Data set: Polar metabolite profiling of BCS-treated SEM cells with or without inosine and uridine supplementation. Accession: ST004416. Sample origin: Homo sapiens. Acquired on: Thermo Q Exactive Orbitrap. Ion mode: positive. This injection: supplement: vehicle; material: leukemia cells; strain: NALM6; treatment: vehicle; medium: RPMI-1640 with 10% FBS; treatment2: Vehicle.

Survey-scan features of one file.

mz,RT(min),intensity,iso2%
155.034,10.13,1.3e5,-
345.081,10.13,1.3e5,-
379.086,10.13,1.2e5,-
438.095,10.13,1.1e5,-
426.991,10.13,1.1e5,-
439.020,10.13,7.5e4,-
200.128,10.13,7.3e4,-
254.084,10.13,7.1e4,-
154.086,10.13,5.6e4,-
97.028,10.15,1.8e5,-
233.015,10.15,1.0e5,-
570.457,10.15,8.1e4,-
567.061,10.17,1.6e5,-
138.091,10.17,1.2e5,-
81.998,10.17,1.1e5,-
214.099,10.17,1.1e5,-
506.257,10.17,8.8e4,-
752.513,10.17,7.6e4,-
196.060,10.17,7.2e4,-
191.066,10.19,5.3e5,-
257.077,10.19,4.4e5,-
279.071,10.19,2.9e5,-
200.040,10.19,2.2e5,-
165.051,10.19,1.9e5,-
286.076,10.19,1.7e5,-
303.047,10.19,1.4e5,-
760.976,10.19,1.1e5,-
364.096,10.19,9.0e4,-
144.138,10.19,7.7e4,-
133.079,10.19,7.4e4,-
912.003,10.19,6.1e4,-
344.108,10.20,2.9e5,-
746.097,10.20,1.6e5,-
337.171,10.20,9.1e4,-
269.211,10.20,7.7e4,-
163.050,10.20,6.5e4,-
753.969,10.20,6.4e4,-
589.009,10.22,1.8e5,-
231.050,10.22,1.2e5,-
563.922,10.22,1.0e5,-
384.295,10.22,7.4e4,-
353.324,10.22,6.1e4,-
627.948,10.24,2.8e5,-
218.046,10.24,6.4e4,-
169.086,10.24,6.2e4,-
552.957,10.24,6.0e4,-
759.974,10.26,3.2e5,-
546.999,10.26,2.4e5,-
525.030,10.26,1.1e5,-
130.123,10.26,9.9e4,-
283.175,10.26,8.6e4,-
266.087,10.26,6.1e4,-
448.232,10.26,6.0e4,-
167.107,10.26,5.9e4,-
508.033,10.28,1.1e5,-
567.969,10.28,1.1e5,-
399.104,10.28,9.3e4,-
574.000,10.28,8.3e4,-
315.174,10.28,8.2e4,-
159.157,10.28,8.1e4,-
160.097,10.28,7.2e4,-
271.226,10.28,6.5e4,-
348.070,10.30,6.7e5,-
364.067,10.30,3.3e5,-
564.920,10.30,1.1e5,-
184.007,10.30,9.1e4,-
207.061,10.30,7.8e4,-
157.170,10.30,7.7e4,-
429.039,10.30,6.6e4,-
137.059,10.30,6.0e4,-
310.310,10.32,7.9e4,-
294.115,10.32,7.3e4,-
292.066,10.32,6.7e4,-
152.057,10.32,6.4e4,-
170.081,10.32,5.8e4,-
139.075,10.32,5.5e4,-
381.082,10.34,5.7e5,-
551.952,10.34,2.0e5,-
293.050,10.34,1.0e5,-
386.049,10.34,6.5e4,-
257.076,10.36,4.5e5,-
321.092,10.36,3.4e5,-
404.060,10.36,1.5e5,-
88.039,10.36,1.2e5,-
116.034,10.36,8.1e4,-
161.096,10.36,5.2e4,-
291.032,10.38,9.5e4,-
280.100,10.38,7.6e4,-
280.066,10.38,6.8e4,-
387.033,10.40,2.4e5,-
159.040,10.40,2.3e5,-
398.073,10.40,1.3e5,-
310.076,10.40,9.9e4,-
349.074,10.40,8.7e4,-
267.083,10.40,6.1e4,-
127.039,10.42,1.5e5,-
243.026,10.42,1.4e5,-
225.016,10.42,1.2e5,-
261.037,10.42,1.1e5,-
518.257,10.42,9.7e4,-
247.088,10.42,7.7e4,-
199.033,10.44,5.3e5,-
484.129,10.44,1.8e5,-
319.113,10.44,1.5e5,-
283.018,10.44,1.5e5,-
207.005,10.44,6.6e4,-
447.346,10.44,6.4e4,-
391.044,10.46,3.8e5,-
243.074,10.46,1.6e5,-
205.082,10.46,1.5e5,-
249.071,10.46,1.5e5,-
165.018,10.46,7.3e4,-
435.075,10.46,5.5e4,-
463.071,10.48,1.1e5,-
485.053,10.48,6.2e4,-
321.092,10.50,3.5e5,-
231.097,10.50,3.4e5,-
319.076,10.50,2.5e5,-
275.087,10.50,2.1e5,-
303.082,10.50,1.4e5,-
328.109,10.50,7.9e4,-
257.077,10.52,5.6e5,-
185.092,10.52,1.9e5,-
172.060,10.52,1.8e5,-
249.108,10.52,1.6e5,-
365.082,10.52,1.3e5,-
247.093,10.52,1.2e5,-
524.124,10.52,6.4e4,-
134.117,10.52,5.9e4,-
370.098,10.52,5.1e4,-
381.042,10.53,2.6e5,-
225.039,10.53,5.6e4,-
172.097,10.53,5.2e4,-
307.065,10.55,6.4e5,-
305.097,10.55,2.6e5,-
216.196,10.55,7.5e4,-
227.212,10.55,4.9e4,-
470.114,10.57,1.7e5,-
463.089,10.57,7.5e4,-
290.240,10.57,6.2e4,-
403.028,10.57,5.7e4,-
86.096,10.57,5.5e4,-
333.086,10.57,5.5e4,-
327.079,10.59,1.5e5,-
247.988,10.59,7.2e4,-
140.995,10.61,1.5e5,-
375.053,10.61,8.7e4,-
416.001,10.61,8.0e4,-
153.091,10.61,6.9e4,-
502.243,10.61,6.1e4,-
537.192,10.61,6.0e4,-
162.998,10.61,5.3e4,-
315.174,10.63,9.1e4,-
196.982,10.63,9.0e4,-
322.295,10.63,7.4e4,-
163.071,10.63,7.0e4,-
548.504,10.63,6.2e4,-
161.165,10.63,5.6e4,-
117.102,10.63,5.5e4,-
159.076,10.63,5.4e4,-
187.000,10.65,3.2e5,-
208.982,10.65,1.6e5,-
212.106,10.65,6.7e4,-
154.086,10.65,6.2e4,-
353.324,10.65,5.9e4,-
100.076,10.65,5.9e4,-
337.329,10.65,5.5e4,-
412.108,10.65,4.6e4,-
462.992,10.67,5.1e5,-
484.276,10.67,2.6e5,-
475.069,10.67,1.6e5,-
461.996,10.67,1.2e5,-
469.000,10.67,1.0e5,-
299.037,10.67,8.6e4,-
265.055,10.67,8.4e4,-
213.123,10.67,5.0e4,-
72.044,10.67,5.0e4,-
329.047,10.69,9.8e4,-
248.983,10.69,8.0e4,-
431.079,10.69,7.3e4,-
424.089,10.69,6.9e4,-
95.060,10.69,6.6e4,-
435.219,10.69,6.5e4,-
144.138,10.69,6.2e4,-
681.482,10.69,6.0e4,-
312.126,10.69,5.4e4,-
447.018,10.71,8.5e5,-
181.008,10.71,5.2e5,-
446.022,10.71,2.1e5,-
118.089,10.71,8.9e4,-
458.307,10.71,7.6e4,-
304.033,10.71,6.5e4,-
184.140,10.71,6.5e4,-
290.146,10.73,1.3e5,-
404.025,10.73,9.1e4,-
228.123,10.73,6.0e4,-
448.050,10.73,5.1e4,-
354.083,10.75,1.1e5,-
408.006,10.75,8.8e4,-
560.126,10.75,8.3e4,-
251.047,10.75,6.6e4,-
200.128,10.75,6.0e4,-
482.997,10.77,1.6e5,-
230.027,10.77,1.2e5,-
415.028,10.77,9.7e4,-
542.116,10.77,8.7e4,-
167.034,10.77,7.8e4,-
329.032,10.77,7.8e4,-
747.608,10.77,6.3e4,-
203.062,10.77,5.7e4,-
323.060,10.77,5.3e4,-
308.988,10.77,5.1e4,-
333.042,10.79,3.9e5,-
463.996,10.79,8.4e4,-
404.103,10.79,7.9e4,-
412.962,10.79,7.2e4,-
261.037,10.79,5.1e4,-
238.038,10.81,2.1e5,-
334.984,10.81,1.6e5,-
598.000,10.81,7.2e4,-
158.081,10.81,6.4e4,-
274.274,10.81,5.1e4,-
375.053,10.81,5.0e4,-
330.029,10.83,3.1e5,-
340.080,10.83,1.1e5,-
172.116,10.83,8.7e4,-
349.016,10.83,7.9e4,-
313.064,10.83,7.5e4,-
291.082,10.83,7.0e4,-
417.064,10.83,5.9e4,-
310.310,10.83,5.8e4,-
158.118,10.83,5.3e4,-
319.077,10.85,2.0e5,-
409.059,10.85,9.2e4,-
135.102,10.85,6.6e4,-
472.048,10.85,6.5e4,-
105.110,10.85,6.3e4,-
157.170,10.85,6.1e4,-
212.106,10.85,5.8e4,-
314.107,10.85,4.8e4,-
427.100,10.87,2.1e5,-
400.305,10.87,7.2e4,-
291.032,10.89,3.6e5,-
746.098,10.89,3.3e5,-
449.035,10.89,1.6e5,-
214.032,10.89,9.2e4,-
493.080,10.89,5.3e4,-
665.464,10.89,5.1e4,-
147.055,10.89,4.9e4,-
444.079,10.91,1.2e5,-
392.062,10.91,1.1e5,-
184.066,10.91,7.3e4,-
407.081,10.91,6.4e4,-
426.103,10.91,5.9e4,-
328.087,10.93,2.5e5,-
88.112,10.93,2.2e5,-
450.066,10.93,1.4e5,-
118.089,10.93,8.3e4,-
298.076,10.93,5.8e4,-
761.990,10.93,5.8e4,-
328.109,10.93,5.7e4,-
246.061,10.93,5.6e4,-
307.006,10.93,5.2e4,-
212.067,10.93,5.2e4,-
267.083,10.93,5.1e4,-
477.085,10.95,2.6e5,-
233.027,10.95,2.5e5,-
338.071,10.95,2.0e5,-
432.055,10.95,1.7e5,-
174.998,10.95,1.5e5,-
445.111,10.95,9.8e4,-
351.054,10.95,5.9e4,-
502.244,10.95,5.7e4,-
246.001,10.95,5.6e4,-
303.032,10.97,3.0e5,-
740.010,10.97,1.2e5,-
529.080,10.97,1.0e5,-
359.058,10.97,8.9e4,-
337.000,10.97,5.9e4,-
241.154,10.97,5.5e4,-
254.084,10.97,5.5e4,-
401.070,10.97,5.1e4,-
507.098,10.98,1.4e5,-
211.019,10.98,9.7e4,-
247.045,10.98,7.6e4,-
264.054,10.98,7.4e4,-
212.106,10.98,6.4e4,-
143.045,11.00,6.3e4,-
164.091,11.00,4.6e4,-
170.092,11.02,7.0e5,-
225.072,11.02,2.8e5,-
159.157,11.02,6.3e4,-
263.054,11.02,5.8e4,-
305.268,11.02,5.5e4,-
308.090,11.02,5.0e4,-
195.025,11.04,4.6e5,-
247.056,11.04,4.0e5,-
307.076,11.04,1.3e5,-
157.989,11.04,1.1e5,-
199.015,11.04,8.6e4,-
124.041,11.04,8.0e4,-
255.008,11.04,7.8e4,-
247.088,11.04,6.0e4,-
192.138,11.04,5.5e4,-
139.988,11.04,4.9e4,-
227.128,11.04,4.5e4,-
619.166,11.06,2.5e5,-
156.991,11.06,1.9e5,-
228.975,11.06,1.6e5,-
618.448,11.06,1.5e5,-
236.051,11.06,1.4e5,-
345.042,11.06,1.2e5,-
400.088,11.06,1.0e5,-
310.086,11.06,9.5e4,-
158.986,11.06,7.6e4,-
115.964,11.06,6.9e4,-
229.973,11.06,6.4e4,-
590.089,11.08,1.7e5,-
366.066,11.08,1.6e5,-
82.014,11.08,1.2e5,-
270.002,11.08,9.3e4,-
197.023,11.08,7.2e4,-
613.158,11.08,6.2e4,-
823.762,11.08,5.3e4,-
267.195,11.08,4.8e4,-
277.103,11.10,5.2e5,-
296.097,11.10,1.5e5,-
293.097,11.10,1.3e5,-
166.065,11.10,7.5e4,-
260.076,11.10,7.2e4,-
495.096,11.10,6.8e4,-
310.310,11.10,6.0e4,-
212.087,11.10,5.8e4,-
117.102,11.10,5.6e4,-
230.971,11.10,5.6e4,-
171.077,11.10,4.9e4,-
172.097,11.10,4.7e4,-
331.002,11.10,4.5e4,-
175.144,11.12,1.7e5,-
259.092,11.12,1.6e5,-
168.990,11.12,8.9e4,-
271.226,11.12,6.8e4,-
154.086,11.12,6.5e4,-
114.066,11.12,5.0e4,-
170.081,11.12,4.5e4,-
454.096,11.14,3.2e5,-
248.076,11.14,2.9e5,-
467.997,11.14,7.5e4,-
270.059,11.14,7.0e4,-
286.055,11.14,5.7e4,-
165.018,11.14,5.1e4,-
752.513,11.14,4.8e4,-
444.379,11.16,4.9e5,-
340.027,11.16,1.6e5,-
231.061,11.16,1.0e5,-
391.087,11.16,6.8e4,-
432.280,11.16,5.2e4,-
681.482,11.16,5.0e4,-
117.114,11.18,8.4e4,-
718.573,11.18,6.0e4,-
340.348,11.18,6.0e4,-
393.102,11.18,4.8e4,-
203.150,11.20,5.5e5,-
427.087,11.20,4.8e5,-
409.098,11.20,5.8e4,-
285.069,11.20,5.7e4,-
476.079,11.20,4.5e4,-
410.073,11.22,7.8e5,-
245.077,11.22,6.8e5,-
249.071,11.22,4.2e5,-
409.077,11.22,2.1e5,-
415.028,11.22,7.0e4,-
220.133,11.22,5.8e4,-
419.113,11.22,4.9e4,-
173.133,11.22,4.8e4,-
433.039,11.24,3.0e5,-
411.113,11.24,1.2e5,-
375.223,11.24,1.0e5,-
455.021,11.24,9.1e4,-
432.043,11.24,7.3e4,-
328.109,11.24,5.9e4,-
188.116,11.26,1.2e5,-
299.013,11.26,7.5e4,-
274.055,11.26,6.8e4,-
442.100,11.26,6.6e4,-
337.329,11.26,5.6e4,-
274.274,11.26,4.7e4,-
312.092,11.28,3.5e5,-
183.029,11.28,1.8e5,-
118.089,11.28,1.0e5,-
277.031,11.28,8.2e4,-
322.295,11.28,6.2e4,-
164.921,11.28,5.8e4,-
299.039,11.28,4.7e4,-
277.055,11.30,2.2e5,-
203.062,11.30,7.4e4,-
333.021,11.30,6.8e4,-
305.268,11.30,5.1e4,-
542.116,11.30,4.7e4,-
139.075,11.30,4.5e4,-
